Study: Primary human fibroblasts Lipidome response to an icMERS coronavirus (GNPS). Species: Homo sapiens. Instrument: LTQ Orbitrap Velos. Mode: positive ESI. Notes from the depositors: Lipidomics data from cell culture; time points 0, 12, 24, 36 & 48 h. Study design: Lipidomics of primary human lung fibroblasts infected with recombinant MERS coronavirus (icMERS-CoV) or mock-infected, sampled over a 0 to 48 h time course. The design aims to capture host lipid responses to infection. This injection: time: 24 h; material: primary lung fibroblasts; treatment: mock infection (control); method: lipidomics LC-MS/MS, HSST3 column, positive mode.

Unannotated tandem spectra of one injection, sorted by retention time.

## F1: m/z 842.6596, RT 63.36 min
ions = [
    (184.082,100),
    (185.007,3),
    (578.598,3),
    (657.797,19),
    (782.837,5),
    (783.740,9),
    (799.670,3),
    (824.262,5),
    (824.995,12)
]

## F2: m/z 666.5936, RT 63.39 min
ions = [
    (342.347,3),
    (343.340,2),
    (364.321,2),
    (593.713,5),
    (609.298,4),
    (610.518,10),
    (630.736,7),
    (631.689,11),
    (648.739,100),
    (649.661,26)
]

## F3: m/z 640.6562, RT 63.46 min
ions = [
    (296.359,12),
    (454.554,8),
    (510.650,7),
    (524.675,8),
    (538.677,9),
    (552.704,8),
    (566.708,6),
    (580.728,3),
    (604.769,5),
    (622.786,100)
]

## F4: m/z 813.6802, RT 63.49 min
ions = [
    (184.023,100),
    (184.983,15),
    (629.697,10),
    (673.793,7),
    (796.788,29)
]

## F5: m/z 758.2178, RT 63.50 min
ions = [
    (149.045,36),
    (184.073,100),
    (221.084,28),
    (281.051,47),
    (299.061,75),
    (341.017,26),
    (355.069,40),
    (359.028,49),
    (415.036,47),
    (429.088,26)
]

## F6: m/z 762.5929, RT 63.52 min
ions = [
    (184.050,100),
    (185.056,9),
    (281.038,14),
    (282.051,11),
    (283.050,20),
    (431.153,13),
    (505.173,20),
    (506.173,16),
    (507.160,25),
    (577.574,22)
]

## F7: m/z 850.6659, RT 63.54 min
ions = [
    (183.999,85),
    (185.006,2),
    (538.540,3),
    (667.685,7),
    (709.709,100),
    (710.396,2),
    (763.618,3),
    (790.760,47),
    (791.731,85),
    (832.854,6)
]

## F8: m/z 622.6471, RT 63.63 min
ions = [
    (566.485,2),
    (586.714,2),
    (604.725,100),
    (605.759,4)
]

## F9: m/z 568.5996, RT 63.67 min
ions = [
    (267.268,19),
    (268.271,23),
    (269.274,6),
    (282.279,1),
    (296.330,5),
    (300.289,2),
    (300.326,4),
    (312.326,2),
    (550.592,2),
    (568.601,100)
]

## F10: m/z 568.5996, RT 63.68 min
ions = [
    (239.274,3),
    (240.296,2),
    (268.330,100),
    (269.310,15),
    (302.343,3),
    (532.680,9),
    (549.755,6),
    (550.713,18),
    (551.678,4)
]

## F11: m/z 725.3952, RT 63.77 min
ions = [
    (333.412,30),
    (340.047,24),
    (351.375,100),
    (361.326,5),
    (364.333,16),
    (365.326,8),
    (666.724,7),
    (669.663,12),
    (706.812,26),
    (708.208,87)
]

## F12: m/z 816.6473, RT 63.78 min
ions = [
    (184.008,100),
    (185.016,15),
    (186.085,2),
    (758.684,4),
    (799.716,9)
]

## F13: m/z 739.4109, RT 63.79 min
ions = [
    (340.045,20),
    (347.395,27),
    (365.416,100),
    (379.427,4),
    (608.797,13),
    (680.662,2),
    (683.774,5),
    (720.650,6),
    (721.928,38),
    (722.546,39)
]

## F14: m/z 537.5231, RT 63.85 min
ions = [
    (169.209,5),
    (263.275,7),
    (281.267,51),
    (282.255,23),
    (297.297,9),
    (299.333,8),
    (504.184,29),
    (509.718,5),
    (518.728,15),
    (520.030,100)
]

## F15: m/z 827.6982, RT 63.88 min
ions = [
    (184.012,100),
    (184.784,3),
    (685.779,3),
    (686.729,42),
    (768.740,6),
    (809.778,36)
]

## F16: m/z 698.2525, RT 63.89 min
ions = [
    (149.045,70),
    (167.055,20),
    (221.084,100),
    (225.043,92),
    (239.094,65),
    (281.051,34),
    (295.103,37),
    (299.061,56),
    (355.069,11),
    (369.121,15)
]

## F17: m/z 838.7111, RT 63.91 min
ions = [
    (184.083,15),
    (653.664,47),
    (655.700,11),
    (658.891,6),
    (697.754,16),
    (761.677,6),
    (778.781,6),
    (779.728,100),
    (791.742,13),
    (820.837,31)
]

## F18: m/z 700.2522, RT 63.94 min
ions = [
    (149.045,83),
    (221.084,100),
    (222.084,25),
    (223.080,29),
    (225.042,95),
    (227.039,27),
    (239.094,64),
    (295.102,29),
    (299.061,42),
    (301.058,26)
]

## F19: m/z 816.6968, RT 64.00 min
ions = [
    (184.052,100),
    (185.074,11),
    (631.750,3),
    (798.896,24)
]

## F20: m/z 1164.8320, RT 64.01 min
ions = [
    (537.521,21),
    (538.526,19),
    (556.647,27),
    (825.007,15),
    (826.059,18),
    (926.031,19),
    (939.061,17),
    (1083.217,18),
    (1105.101,19),
    (1147.129,100)
]

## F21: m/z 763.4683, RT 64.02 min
ions = [
    (109.101,3),
    (125.000,3),
    (184.073,100),
    (185.076,25),
    (186.077,12),
    (322.013,3),
    (640.598,11)
]

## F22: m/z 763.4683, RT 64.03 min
ions = [
    (184.020,70),
    (185.000,16),
    (322.007,20),
    (390.437,40),
    (407.459,41),
    (408.446,100),
    (640.696,23),
    (745.972,14),
    (746.897,29),
    (747.528,40)
]

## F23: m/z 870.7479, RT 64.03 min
ions = [
    (125.000,7),
    (184.073,100),
    (185.077,17),
    (186.077,7),
    (252.268,2),
    (264.268,22),
    (282.279,3)
]

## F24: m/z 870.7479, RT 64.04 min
ions = [
    (184.112,4),
    (632.737,14),
    (650.774,11),
    (685.756,5),
    (794.811,100),
    (795.510,3),
    (811.999,9),
    (812.832,54),
    (852.028,2),
    (852.917,6)
]

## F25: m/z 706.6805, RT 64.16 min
ions = [
    (184.055,97),
    (565.662,16),
    (579.411,75),
    (580.465,78),
    (630.709,68),
    (648.705,100),
    (671.789,9),
    (687.840,25),
    (688.756,72),
    (689.723,36)
]

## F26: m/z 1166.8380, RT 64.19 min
ions = [
    (337.411,12),
    (577.572,22),
    (722.542,13),
    (777.791,12),
    (1035.268,16),
    (1109.205,17),
    (1131.217,15),
    (1137.235,12),
    (1149.274,100),
    (1150.440,20)
]

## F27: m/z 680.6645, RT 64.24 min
ions = [
    (383.378,16),
    (407.387,12),
    (575.689,19),
    (593.666,27),
    (604.717,17),
    (622.789,55),
    (624.555,23),
    (645.825,10),
    (662.805,100),
    (663.782,42)
]

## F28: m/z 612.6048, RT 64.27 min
ions = [
    (264.291,100),
    (357.132,3),
    (366.403,6),
    (593.719,2),
    (594.731,6),
    (595.701,2)
]

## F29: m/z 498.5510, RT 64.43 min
ions = [
    (479.788,100),
    (480.779,5)
]

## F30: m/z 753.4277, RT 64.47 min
ions = [
    (339.999,17),
    (361.414,40),
    (379.421,100),
    (380.081,2),
    (392.336,3),
    (393.339,3),
    (697.657,8),
    (735.053,4),
    (736.332,56)
]

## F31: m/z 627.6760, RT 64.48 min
ions = [
    (132.138,20),
    (496.545,100),
    (627.681,3)
]

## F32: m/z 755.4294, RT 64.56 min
ions = [
    (340.109,12),
    (341.183,9),
    (342.091,16),
    (361.446,23),
    (362.438,15),
    (379.466,100),
    (381.471,59),
    (736.980,18),
    (737.972,30),
    (738.618,75)
]

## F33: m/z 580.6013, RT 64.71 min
ions = [
    (267.319,5),
    (506.764,5),
    (522.646,4),
    (527.734,12),
    (534.711,4),
    (544.890,6),
    (545.695,100),
    (561.769,8),
    (562.750,35),
    (563.690,38)
]

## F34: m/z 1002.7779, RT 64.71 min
ions = [
    (106.890,7),
    (133.841,7),
    (184.073,20),
    (224.978,19),
    (265.988,16),
    (266.989,100),
    (482.706,7),
    (532.357,14),
    (533.356,10),
    (891.667,7)
]

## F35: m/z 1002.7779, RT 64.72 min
ions = [
    (603.606,5),
    (629.807,7),
    (660.792,50),
    (678.652,5),
    (943.226,9),
    (944.921,6),
    (967.040,6),
    (971.046,5),
    (985.004,100),
    (986.067,5)
]

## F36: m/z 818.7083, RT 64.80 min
ions = [
    (125.000,4),
    (184.073,100),
    (185.077,27),
    (186.077,16)
]

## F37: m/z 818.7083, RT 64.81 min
ions = [
    (184.088,100),
    (185.051,29),
    (186.018,21),
    (186.975,3),
    (759.653,3),
    (800.796,43)
]

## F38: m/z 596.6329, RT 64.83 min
ions = [
    (296.342,21),
    (577.791,49),
    (578.786,100),
    (579.721,19)
]

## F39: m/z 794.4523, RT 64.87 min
ions = [
    (184.073,35),
    (252.268,11),
    (264.268,100),
    (282.279,11),
    (368.388,2),
    (614.622,2),
    (616.638,5),
    (632.633,3)
]

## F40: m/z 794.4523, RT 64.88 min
ions = [
    (184.038,4),
    (264.263,44),
    (602.776,4),
    (614.709,100),
    (616.700,14),
    (632.705,28),
    (653.665,10),
    (670.666,5),
    (735.601,4),
    (776.808,4)
]

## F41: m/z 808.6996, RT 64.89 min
ions = [
    (184.073,30),
    (252.268,13),
    (264.268,100),
    (265.272,4),
    (266.284,8),
    (278.284,59),
    (282.279,12),
    (296.294,7),
    (630.654,7),
    (646.649,4)
]

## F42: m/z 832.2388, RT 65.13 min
ions = [
    (149.045,32),
    (221.084,38),
    (225.043,19),
    (239.094,24),
    (281.051,27),
    (285.009,25),
    (299.061,50),
    (355.069,100),
    (359.028,28),
    (415.036,24)
]

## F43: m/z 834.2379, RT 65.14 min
ions = [
    (149.045,64),
    (184.073,38),
    (221.084,56),
    (239.094,38),
    (281.051,37),
    (299.061,63),
    (355.069,100),
    (356.070,52),
    (357.067,71),
    (359.028,30)
]

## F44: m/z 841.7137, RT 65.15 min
ions = [
    (184.065,100),
    (656.639,6),
    (700.828,2),
    (780.891,2),
    (781.796,20),
    (782.863,22),
    (783.819,2),
    (823.819,44)
]

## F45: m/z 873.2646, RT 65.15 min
ions = [
    (146.981,12),
    (184.073,100),
    (185.076,6),
    (246.087,3),
    (568.742,3),
    (618.610,3),
    (689.576,4),
    (761.516,5),
    (813.581,8),
    (814.573,4)
]

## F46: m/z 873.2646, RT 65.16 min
ions = [
    (184.136,13),
    (599.571,15),
    (687.864,23),
    (813.120,14),
    (813.757,100),
    (814.748,56),
    (837.064,13),
    (840.899,9),
    (854.954,58),
    (855.946,30)
]

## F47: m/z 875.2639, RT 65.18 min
ions = [
    (184.127,31),
    (689.853,26),
    (733.696,100),
    (734.747,51),
    (815.911,63),
    (816.830,37),
    (831.815,93),
    (832.729,53),
    (856.958,37),
    (857.959,32)
]

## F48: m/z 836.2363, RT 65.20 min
ions = [
    (149.045,59),
    (184.073,78),
    (221.084,46),
    (299.061,44),
    (301.058,41),
    (355.069,53),
    (356.070,47),
    (357.066,100),
    (358.067,36),
    (652.598,45)
]

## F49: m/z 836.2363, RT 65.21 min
ions = [
    (281.108,17),
    (283.052,24),
    (355.118,50),
    (356.099,50),
    (357.095,100),
    (358.105,42),
    (359.095,28),
    (505.169,17),
    (776.740,48),
    (777.732,23)
]

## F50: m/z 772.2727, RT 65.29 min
ions = [
    (149.045,55),
    (167.055,15),
    (184.073,100),
    (221.084,96),
    (225.043,78),
    (239.095,58),
    (281.051,29),
    (295.103,32),
    (299.062,47),
    (369.121,14)
]

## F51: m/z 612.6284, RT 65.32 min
ions = [
    (262.259,50),
    (264.278,18),
    (355.115,53),
    (356.130,33),
    (357.108,100),
    (547.702,9),
    (559.704,8),
    (579.072,10),
    (594.791,37),
    (595.616,11)
]

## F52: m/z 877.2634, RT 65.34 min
ions = [
    (184.062,100),
    (694.746,8),
    (735.757,66),
    (736.756,43),
    (817.764,16),
    (818.792,16),
    (833.723,27),
    (834.786,22),
    (859.200,13),
    (859.963,15)
]

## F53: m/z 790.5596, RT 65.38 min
ions = [
    (184.023,61),
    (185.062,9),
    (493.470,4),
    (605.661,100),
    (606.649,2),
    (649.643,7),
    (747.569,4),
    (758.808,3),
    (771.819,5),
    (772.973,10)
]

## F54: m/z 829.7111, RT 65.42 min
ions = [
    (184.008,100),
    (184.957,14),
    (687.882,5),
    (688.756,10),
    (689.744,73),
    (771.638,8),
    (787.681,4),
    (812.152,6),
    (812.873,41),
    (813.850,3)
]

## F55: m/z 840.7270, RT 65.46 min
ions = [
    (124.999,2),
    (146.981,9),
    (184.073,100),
    (185.077,4),
    (655.625,2),
    (656.622,7),
    (657.631,34),
    (775.536,2),
    (780.623,3),
    (781.625,18)
]

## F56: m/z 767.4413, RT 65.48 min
ions = [
    (339.991,17),
    (375.404,33),
    (393.397,100),
    (625.618,6),
    (626.618,26),
    (710.681,6),
    (711.630,20),
    (748.766,10),
    (749.734,38),
    (750.476,40)
]

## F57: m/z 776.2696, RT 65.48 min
ions = [
    (184.046,100),
    (221.089,30),
    (223.078,26),
    (295.043,21),
    (297.105,34),
    (370.133,23),
    (371.132,39),
    (372.157,21),
    (392.329,32),
    (759.124,77)
]

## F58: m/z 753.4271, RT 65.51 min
ions = [
    (340.037,16),
    (361.428,33),
    (379.391,100),
    (392.422,13),
    (393.374,11),
    (696.741,13),
    (697.718,12),
    (734.934,10),
    (735.890,23),
    (736.546,34)
]

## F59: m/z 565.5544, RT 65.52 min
ions = [
    (253.306,25),
    (281.353,50),
    (291.346,19),
    (297.324,17),
    (309.367,100),
    (327.397,18),
    (536.696,40),
    (537.674,34),
    (546.708,33),
    (547.673,60)
]

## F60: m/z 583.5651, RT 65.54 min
ions = [
    (191.090,5),
    (229.124,10),
    (282.338,7),
    (284.256,5),
    (313.245,11),
    (527.535,16),
    (548.645,14),
    (564.653,12),
    (565.631,100),
    (566.590,24)
]
